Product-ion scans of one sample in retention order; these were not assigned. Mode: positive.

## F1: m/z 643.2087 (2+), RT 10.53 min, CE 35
MAIN PEAKS (15-100%):
507.207 519.257 767.252
OTHER PEAKS (0-15%):
439.086 575.184 597.144

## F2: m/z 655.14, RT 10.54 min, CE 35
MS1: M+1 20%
MAIN PEAKS (15-100%):
519.265 587.075
OTHER PEAKS (0-15%):
609.218

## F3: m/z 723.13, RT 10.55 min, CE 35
MAIN PEAKS (15-100%):
519.348 587.101 655.075 677.122
OTHER PEAKS (0-15%):
700.177

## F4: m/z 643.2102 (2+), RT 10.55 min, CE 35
MAIN PEAKS (15-100%):
507.128 519.299 575.058 597.110 767.234
OTHER PEAKS (0-15%):
711.028

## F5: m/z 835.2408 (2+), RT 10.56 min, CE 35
MAIN PEAKS (15-100%):
767.259 789.242
OTHER PEAKS (0-15%):
519.367

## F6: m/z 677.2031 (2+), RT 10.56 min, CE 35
MAIN PEAKS (15-100%):
519.279 767.355 835.090
OTHER PEAKS (0-15%):
540.995 587.143 608.151 609.148 631.208 653.560 654.293 655.288 789.323

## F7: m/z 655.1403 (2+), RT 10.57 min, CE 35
MAIN PEAKS (15-100%):
519.264 587.053
OTHER PEAKS (0-15%):
609.181

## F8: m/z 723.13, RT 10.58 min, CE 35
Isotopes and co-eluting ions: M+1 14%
MAIN PEAKS (15-100%):
519.233 587.102 655.020 677.063

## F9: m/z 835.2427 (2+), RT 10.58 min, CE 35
MAIN PEAKS (15-100%):
767.286 789.231
OTHER PEAKS (0-15%):
519.281 699.029

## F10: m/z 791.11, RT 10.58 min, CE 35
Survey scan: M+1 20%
MAIN PEAKS (15-100%):
519.290 654.950 722.998 744.979
OTHER PEAKS (0-15%):
314.380 520.515 521.453 542.222 564.718 587.182 608.999 654.336 677.216 699.217 767.543 773.222

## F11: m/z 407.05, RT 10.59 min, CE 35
MAIN PEAKS (15-100%):
339.031
OTHER PEAKS (0-15%):
271.144

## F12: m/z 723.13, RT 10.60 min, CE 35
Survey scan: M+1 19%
MAIN PEAKS (15-100%):
519.318 587.091 655.074 677.133
OTHER PEAKS (0-15%):
699.954

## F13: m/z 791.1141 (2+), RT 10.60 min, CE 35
MAIN PEAKS (15-100%):
519.225 655.106 723.096 745.018
OTHER PEAKS (0-15%):
565.253 587.056 609.149 677.084 699.117 722.459 767.961 773.449

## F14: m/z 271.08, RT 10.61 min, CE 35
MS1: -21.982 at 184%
MAIN PEAKS (15-100%):
198.135 253.054 254.077
OTHER PEAKS (0-15%):
145.111 200.076 210.082 227.100

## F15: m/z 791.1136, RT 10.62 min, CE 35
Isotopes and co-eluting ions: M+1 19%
MAIN PEAKS (15-100%):
655.067 723.068 745.001
OTHER PEAKS (0-15%):
519.284 520.333 587.196 609.056 677.066 699.305 767.559 773.746

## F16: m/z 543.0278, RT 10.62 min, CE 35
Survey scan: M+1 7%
MAIN PEAKS (15-100%):
406.934 475.004
OTHER PEAKS (0-15%):
339.099 496.908

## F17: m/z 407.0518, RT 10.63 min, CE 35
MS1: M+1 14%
MAIN PEAKS (15-100%):
339.010
OTHER PEAKS (0-15%):
271.066 361.092

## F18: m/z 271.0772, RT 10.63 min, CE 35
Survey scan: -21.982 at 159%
MAIN PEAKS (15-100%):
253.064 254.023
OTHER PEAKS (0-15%):
198.093 200.127 227.145

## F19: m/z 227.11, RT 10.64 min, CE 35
MAIN PEAKS (15-100%):
209.128 210.053
OTHER PEAKS (0-15%):
110.004 137.907 156.063 158.927 180.019

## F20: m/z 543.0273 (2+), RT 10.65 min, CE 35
MAIN PEAKS (15-100%):
406.966 474.993
OTHER PEAKS (0-15%):
339.129 497.007

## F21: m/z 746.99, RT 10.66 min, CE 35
MAIN PEAKS (15-100%):
610.873 701.043
OTHER PEAKS (0-15%):
338.927 474.905 510.388 521.122 542.983 564.806 579.310 656.151 678.747 700.326 723.540

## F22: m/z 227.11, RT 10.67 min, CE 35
MAIN PEAKS (15-100%):
158.935 209.095 210.071
OTHER PEAKS (0-15%):
109.936 137.847 156.093 180.041 192.039

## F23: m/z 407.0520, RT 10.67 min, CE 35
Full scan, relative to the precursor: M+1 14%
MAIN PEAKS (15-100%):
339.027
OTHER PEAKS (0-15%):
271.172

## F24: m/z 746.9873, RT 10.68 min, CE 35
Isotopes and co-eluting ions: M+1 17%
MAIN PEAKS (15-100%):
610.947 700.759
OTHER PEAKS (0-15%):
339.203 474.945 520.596 542.810 678.047 678.732 689.660 723.315 724.037

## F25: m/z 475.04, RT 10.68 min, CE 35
MAIN PEAKS (15-100%):
249.165 339.035 406.958
OTHER PEAKS (0-15%):
271.127

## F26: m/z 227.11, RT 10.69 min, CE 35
MAIN PEAKS (15-100%):
158.954 209.047 210.009
OTHER PEAKS (0-15%):
109.982 137.903 156.076 180.014 192.027

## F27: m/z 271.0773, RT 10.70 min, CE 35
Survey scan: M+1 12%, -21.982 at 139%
MAIN PEAKS (15-100%):
253.052 254.073
OTHER PEAKS (0-15%):
145.067 198.023 200.071 207.071 209.083 227.029

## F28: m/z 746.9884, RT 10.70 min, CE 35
MAIN PEAKS (15-100%):
481.333 548.013 563.804 577.461 610.922 673.324 678.459 679.081 712.649 723.408
OTHER PEAKS (0-15%):
272.056 510.075 520.084 565.123 578.344 600.548 604.846 654.280 662.217 699.041 700.482 724.269

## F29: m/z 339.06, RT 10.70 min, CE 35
MAIN PEAKS (15-100%):
271.103

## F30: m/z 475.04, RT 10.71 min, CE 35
MAIN PEAKS (15-100%):
249.059 339.092 407.044
OTHER PEAKS (0-15%):
271.103 428.957

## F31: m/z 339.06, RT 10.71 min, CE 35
MAIN PEAKS (15-100%):
271.082

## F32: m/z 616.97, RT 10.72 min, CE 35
MAIN PEAKS (15-100%):
391.097 481.063 548.926 570.967
OTHER PEAKS (0-15%):
271.179 582.080 583.015 593.267 594.128

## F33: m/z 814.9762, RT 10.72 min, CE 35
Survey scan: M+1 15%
MAIN PEAKS (15-100%):
542.906 610.932 678.872 701.156 746.704 768.136 768.787 791.409 792.071
OTHER PEAKS (0-15%):
406.909 632.848 678.158 683.103 702.156 715.631 750.208 757.393 758.031 761.560 780.238 781.023 783.709

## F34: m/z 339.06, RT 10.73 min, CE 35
MAIN PEAKS (15-100%):
271.076
OTHER PEAKS (0-15%):
293.167

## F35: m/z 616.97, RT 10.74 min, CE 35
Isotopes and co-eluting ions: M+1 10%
MAIN PEAKS (15-100%):
391.029 480.987 548.910 571.027
OTHER PEAKS (0-15%):
271.213 339.089 519.223 582.852 593.305 593.992

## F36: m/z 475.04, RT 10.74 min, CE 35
MAIN PEAKS (15-100%):
249.078 339.137 406.983
OTHER PEAKS (0-15%):
271.240 306.912 429.100

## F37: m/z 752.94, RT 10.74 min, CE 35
MAIN PEAKS (15-100%):
616.917 685.027 706.896
OTHER PEAKS (0-15%):
527.233 549.017 570.954 638.933 639.933 660.662 679.112 684.423 695.772 718.518 719.165 729.339 729.993

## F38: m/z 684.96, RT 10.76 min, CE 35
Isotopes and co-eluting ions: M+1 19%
MAIN PEAKS (15-100%):
549.028 616.999 638.870
OTHER PEAKS (0-15%):
481.085 519.242 571.059 650.926 661.325 662.009

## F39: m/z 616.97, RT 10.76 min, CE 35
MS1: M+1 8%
MAIN PEAKS (15-100%):
390.969 480.986 549.021 571.067
OTHER PEAKS (0-15%):
271.189 339.140 560.206 582.929 593.286 594.127

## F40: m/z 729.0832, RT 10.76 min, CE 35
MAIN PEAKS (15-100%):
661.179 683.136 706.108
OTHER PEAKS (0-15%):
672.247 695.088 705.407

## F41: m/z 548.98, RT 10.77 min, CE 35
MAIN PEAKS (15-100%):
481.001
OTHER PEAKS (0-15%):
271.212 413.211 503.099 515.049 525.949

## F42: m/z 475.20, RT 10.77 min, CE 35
MAIN PEAKS (15-100%):
249.101 339.040 406.971
OTHER PEAKS (0-15%):
428.920

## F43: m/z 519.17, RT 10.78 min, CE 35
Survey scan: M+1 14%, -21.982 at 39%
MAIN PEAKS (15-100%):
271.109
OTHER PEAKS (0-15%):
253.071 254.083 501.291

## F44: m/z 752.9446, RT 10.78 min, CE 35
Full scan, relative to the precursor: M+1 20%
MAIN PEAKS (15-100%):
616.885 684.903 706.902 729.719
OTHER PEAKS (0-15%):
481.122 519.399 548.974 570.836 639.134 695.921 718.979

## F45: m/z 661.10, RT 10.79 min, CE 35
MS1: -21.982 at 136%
MAIN PEAKS (15-100%):
413.081
OTHER PEAKS (0-15%):
271.129 435.141 519.303 590.193 637.502 638.152 643.148 644.161

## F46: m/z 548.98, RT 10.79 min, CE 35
MAIN PEAKS (15-100%):
480.972
OTHER PEAKS (0-15%):
413.009 503.047 515.120

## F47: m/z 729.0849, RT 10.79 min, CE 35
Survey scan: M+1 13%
MAIN PEAKS (15-100%):
661.231 683.228 705.485 706.167
OTHER PEAKS (0-15%):
502.020 672.096 695.008

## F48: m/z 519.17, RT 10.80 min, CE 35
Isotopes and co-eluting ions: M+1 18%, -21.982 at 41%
MAIN PEAKS (15-100%):
271.070
OTHER PEAKS (0-15%):
253.127 254.139 501.180 502.247

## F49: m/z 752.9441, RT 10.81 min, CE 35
MAIN PEAKS (15-100%):
616.960 684.864 706.945 729.916
OTHER PEAKS (0-15%):
548.864 639.042 696.123 718.877

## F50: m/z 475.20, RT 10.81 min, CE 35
MAIN PEAKS (15-100%):
249.160 338.998 406.949

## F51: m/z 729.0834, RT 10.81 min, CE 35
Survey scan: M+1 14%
MAIN PEAKS (15-100%):
661.213 683.241 706.091
OTHER PEAKS (0-15%):
671.940 705.374

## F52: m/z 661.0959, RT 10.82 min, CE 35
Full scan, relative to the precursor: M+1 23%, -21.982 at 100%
MAIN PEAKS (15-100%):
413.119
OTHER PEAKS (0-15%):
271.124 414.198 435.200 519.339 520.392 590.114 592.933 643.426 644.323

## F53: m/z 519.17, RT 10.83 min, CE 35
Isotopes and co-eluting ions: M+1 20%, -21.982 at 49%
MAIN PEAKS (15-100%):
271.111
OTHER PEAKS (0-15%):
198.163 253.202 254.157 293.219 501.236 502.237

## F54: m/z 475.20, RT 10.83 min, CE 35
MAIN PEAKS (15-100%):
249.094 339.023 407.024
OTHER PEAKS (0-15%):
429.131

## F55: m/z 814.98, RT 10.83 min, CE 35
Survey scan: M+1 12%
MAIN PEAKS (15-100%):
542.988 610.873 678.732 746.847 768.869 791.453
OTHER PEAKS (0-15%):
475.044 565.035 588.198 632.954 635.041 676.692 694.807 700.831 722.693 729.312 746.165 754.207 768.184 781.186 792.138 797.627

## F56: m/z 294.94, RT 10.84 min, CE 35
MAIN PEAKS (15-100%):
226.861

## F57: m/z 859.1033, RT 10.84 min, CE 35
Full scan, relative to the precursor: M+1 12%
MAIN PEAKS (15-100%):
722.616 723.234 791.076 798.709 801.603 812.932 824.160 835.728
OTHER PEAKS (0-15%):
339.056 587.330 617.168 631.879 633.125 655.310 677.186 679.162 739.167 768.268 774.663 787.343 802.913 841.971

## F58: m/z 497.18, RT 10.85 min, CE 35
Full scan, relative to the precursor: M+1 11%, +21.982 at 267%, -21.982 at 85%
MAIN PEAKS (15-100%):
271.083
OTHER PEAKS (0-15%):
406.962 429.111

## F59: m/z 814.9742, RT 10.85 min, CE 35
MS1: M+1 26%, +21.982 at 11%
MAIN PEAKS (15-100%):
533.553 587.118 588.886 678.635 697.086 746.175 746.931 757.707 768.805 791.921 796.206
OTHER PEAKS (0-15%):
432.230 519.167 609.666 614.947 633.077 737.545 754.531 756.186 759.049 767.671 778.383

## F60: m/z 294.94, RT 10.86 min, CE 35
MAIN PEAKS (15-100%):
226.930

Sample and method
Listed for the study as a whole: food metagenome, blank sample
MS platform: LTQ-FT (Thermo Fisher Scientific)
Sample: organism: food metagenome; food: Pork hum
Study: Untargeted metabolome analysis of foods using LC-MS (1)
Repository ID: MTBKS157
